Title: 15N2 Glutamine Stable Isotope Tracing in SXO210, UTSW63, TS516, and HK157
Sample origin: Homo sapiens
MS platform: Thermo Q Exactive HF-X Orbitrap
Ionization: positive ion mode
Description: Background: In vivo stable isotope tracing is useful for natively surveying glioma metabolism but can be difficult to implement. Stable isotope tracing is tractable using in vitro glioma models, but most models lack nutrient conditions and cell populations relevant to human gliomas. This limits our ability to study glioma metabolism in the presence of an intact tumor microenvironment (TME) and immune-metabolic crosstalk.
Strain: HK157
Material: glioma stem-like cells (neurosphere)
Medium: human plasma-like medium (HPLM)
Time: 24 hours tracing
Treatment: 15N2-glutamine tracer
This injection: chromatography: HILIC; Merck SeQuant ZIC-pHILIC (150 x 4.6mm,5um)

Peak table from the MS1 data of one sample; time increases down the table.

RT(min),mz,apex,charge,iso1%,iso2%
10.47,149.045,3.1e4,-,-,-
10.47,348.960,3.1e4,-,-,-
10.47,306.850,3.0e4,-,-,-
10.47,388.226,2.9e4,-,-,-
10.47,160.908,2.6e4,-,-,-
10.47,159.112,2.6e4,-,-,-
10.47,112.075,2.4e4,-,-,-
10.47,246.890,2.3e4,-,-,-
10.47,200.102,2.3e4,-,-,-
10.47,115.086,2.2e4,-,-,-
10.47,404.175,2.2e4,-,-,-
10.47,323.000,2.0e4,-,-,-
10.49,300.843,2.3e5,-,-,-
10.49,284.869,1.3e5,-,-,-
10.49,356.074,1.1e5,-,-,-
10.49,310.809,5.8e4,-,-,-
10.49,400.807,5.3e4,-,-,-
10.49,144.065,5.2e4,-,-,-
10.49,217.081,5.0e4,-,-,-
10.49,186.123,4.6e4,-,-,-
10.49,296.832,4.1e4,-,-,-
10.49,208.934,4.0e4,-,-,-
10.49,416.780,4.0e4,-,-,-
10.49,89.034,4.0e4,-,-,-
10.49,378.057,3.9e4,-,-,-
10.49,144.934,3.8e4,-,-,-
10.49,342.899,3.3e4,-,-,-
10.49,270.953,3.0e4,-,-,-
10.49,365.206,3.0e4,-,-,-
10.49,166.916,2.4e4,-,-,-
10.49,449.904,2.4e4,-,-,-
10.49,451.883,2.4e4,-,-,-
10.49,478.820,2.4e4,-,-,-
10.49,268.131,2.3e4,-,-,-
10.51,316.816,1.1e5,-,-,-
10.51,403.130,7.4e4,-,-,-
10.51,338.799,6.3e4,-,-,-
10.51,212.842,6.1e4,-,-,-
10.51,309.087,6.0e4,-,-,-
10.51,226.179,5.8e4,-,-,-
10.51,198.866,5.3e4,-,-,-
10.51,120.065,5.2e4,-,-,-
10.51,134.044,4.7e4,-,-,-
10.51,182.892,3.8e4,-,-,-
10.51,246.923,3.1e4,-,-,-
10.51,488.948,2.7e4,-,-,-
10.51,204.912,2.5e4,-,-,-
10.51,239.138,2.3e4,-,-,-
10.53,149.070,5.8e4,-,-,-
10.53,374.845,5.7e4,-,-,-
10.53,262.896,5.2e4,-,-,-
10.53,148.073,4.9e4,-,-,-
10.53,220.886,4.6e4,-,-,-
10.53,198.088,4.6e4,-,-,-
10.53,322.076,3.1e4,-,-,-
10.53,278.870,2.8e4,-,-,-
10.53,200.968,2.7e4,-,-,-
10.53,354.773,2.6e4,-,-,-
10.53,476.840,2.5e4,-,-,-
10.55,118.065,2.8e4,-,-,-
10.57,265.111,7.2e4,-,-,-
10.59,178.986,2.4e4,-,-,-
10.59,151.096,2.2e4,-,-,-
10.61,142.948,6.3e4,-,-,-
10.61,97.065,2.2e4,-,-,-
10.61,73.076,2.1e4,-,-,-
10.63,136.061,1.5e5,-,-,-
10.63,176.875,6.0e4,-,-,-
10.63,90.074,3.5e4,-,-,-
10.63,412.963,2.1e4,-,-,-
10.63,412.888,2.0e4,-,-,-
10.65,184.919,6.7e4,-,-,-
10.65,390.981,3.6e4,-,-,-
10.65,118.089,2.8e4,-,-,-
10.65,103.061,2.7e4,-,-,-
10.65,340.880,2.1e4,-,-,-
10.67,80.948,9.3e4,-,-,-
10.67,122.083,7.7e4,-,-,-
10.67,194.997,3.3e4,-,-,-
10.67,122.071,3.1e4,-,-,-
10.67,299.060,2.5e4,-,-,-
10.67,380.867,2.1e4,-,-,-
10.69,250.891,5.2e4,-,-,-
10.69,158.921,4.4e4,-,-,-
10.69,252.048,2.4e4,-,-,-
10.69,107.085,2.1e4,-,-,-
10.69,336.846,2.0e4,-,-,-
10.71,294.876,4.7e4,-,-,-
10.71,398.849,4.4e4,-,-,-
10.71,337.886,2.9e4,-,-,-
10.71,420.831,2.5e4,-,-,-
10.71,364.865,2.1e4,-,-,-
10.73,304.898,8.8e4,-,-,-
10.73,141.065,2.6e4,-,-,-
10.73,110.060,2.5e4,-,-,-
10.73,242.906,2.2e4,-,-,-
10.73,270.021,2.2e4,-,-,-
10.73,275.025,2.1e4,-,-,-
10.73,396.989,2.0e4,-,-,-
10.75,338.883,9.3e4,-,-,-
10.75,260.906,4.0e4,-,-,-
10.75,98.919,3.4e4,-,-,-
10.75,241.091,2.7e4,-,-,-
10.77,320.872,8.2e4,-,-,-
10.77,112.895,7.3e4,-,-,-
10.77,164.929,5.4e4,-,-,-
10.77,449.113,2.2e4,-,-,-
10.77,262.863,2.1e4,-,-,-
10.79,91.054,1.8e5,-,-,-
10.79,253.044,9.5e4,-,-,-
10.79,266.865,5.7e4,-,-,-
10.79,396.914,2.4e4,-,-,-
10.81,269.017,2.1e5,-,-,-
10.81,278.902,6.0e4,-,-,-
10.81,72.081,3.5e4,-,-,-
10.81,506.943,3.4e4,-,-,-
10.81,89.055,2.1e4,-,-,-
10.83,506.956,7.1e4,-,-,-
10.83,175.143,6.0e4,-,-,-
10.83,486.968,2.9e4,-,-,-
10.83,97.028,2.6e4,-,-,-
10.83,354.857,2.2e4,-,-,-
10.83,202.885,2.2e4,-,-,-
10.85,96.922,1.0e5,-,-,-
10.85,507.953,4.4e4,-,-,-
10.85,168.945,3.8e4,-,-,-
10.85,306.857,2.6e4,-,-,-
10.85,522.930,2.4e4,-,-,-
10.87,484.974,1.2e5,-,-,-
10.87,507.940,2.6e4,-,-,-
10.87,523.927,2.6e4,-,-,-
10.87,309.165,2.4e4,-,-,-
10.87,502.997,2.3e4,-,-,-
10.87,129.102,2.3e4,-,-,-
10.87,528.924,2.2e4,-,-,-
10.87,242.878,2.2e4,-,-,-
10.87,296.102,2.1e4,-,-,-
10.87,445.134,2.1e4,-,-,-
10.88,104.992,1.4e5,-,-,-
10.88,485.970,1.3e5,-,-,-
10.88,419.314,2.9e4,-,-,-
10.88,184.073,2.9e4,-,-,-
10.88,240.094,2.8e4,-,-,-
10.88,544.911,2.4e4,-,-,-
10.88,175.118,2.2e4,-,-,-
10.88,85.076,2.2e4,-,-,-
10.88,230.916,2.2e4,-,-,-
10.88,118.064,2.2e4,-,-,-
10.88,234.909,2.1e4,-,-,-
10.90,400.886,3.3e4,-,-,-
10.90,114.892,2.6e4,-,-,-
10.90,461.898,2.4e4,-,-,-
10.90,172.096,2.1e4,-,-,-
10.92,236.898,2.4e4,-,-,-
10.92,274.273,2.2e4,-,-,-
10.94,136.061,1.6e5,-,-,-
10.94,96.927,2.8e4,-,-,-
10.94,518.898,2.5e4,-,-,-
10.94,412.963,2.3e4,-,-,-
10.94,381.879,2.0e4,-,-,-
10.96,156.980,5.6e4,-,-,-
10.96,115.094,3.9e4,-,-,-
10.96,142.026,3.2e4,-,-,-
10.98,322.909,7.4e4,-,-,-
10.98,151.096,3.4e4,-,-,-
10.98,206.066,3.0e4,-,-,-
10.98,370.120,2.5e4,-,-,-
10.98,105.074,2.3e4,-,-,-
11.00,72.081,9.6e4,-,-,-
11.00,483.990,4.1e4,-,-,-
11.00,484.987,3.1e4,-,-,-
11.00,496.868,2.7e4,-,-,-
11.00,529.935,2.4e4,-,-,-
11.00,132.115,2.1e4,-,-,-
11.00,652.839,2.0e4,-,-,-
11.02,94.929,1.8e5,-,-,-
11.02,162.899,6.0e4,-,-,-
11.02,274.953,2.5e4,-,-,-
11.02,198.007,2.3e4,-,-,-
11.02,380.867,2.0e4,-,-,-
11.02,526.811,2.0e4,-,-,-
11.04,353.026,1.4e5,-,-,-
11.04,252.971,3.8e4,-,-,-
11.04,194.102,3.2e4,-,-,-
11.04,303.902,2.7e4,-,-,-
11.04,122.073,2.3e4,-,-,-
11.06,382.875,4.9e4,-,-,-
11.06,236.997,4.0e4,-,-,-
11.06,118.068,3.3e4,-,-,-
11.06,123.080,2.5e4,-,-,-
11.06,144.101,2.2e4,-,-,-
11.08,122.083,9.6e4,-,-,-
11.08,199.998,5.6e4,-,-,-
11.08,196.877,2.6e4,-,-,-
11.08,209.012,2.6e4,-,-,-
11.08,319.876,2.3e4,-,-,-
11.10,143.106,2.2e4,-,-,-
11.10,344.891,2.1e4,-,-,-
11.12,164.128,4.5e4,-,-,-
11.12,72.044,3.3e4,-,-,-
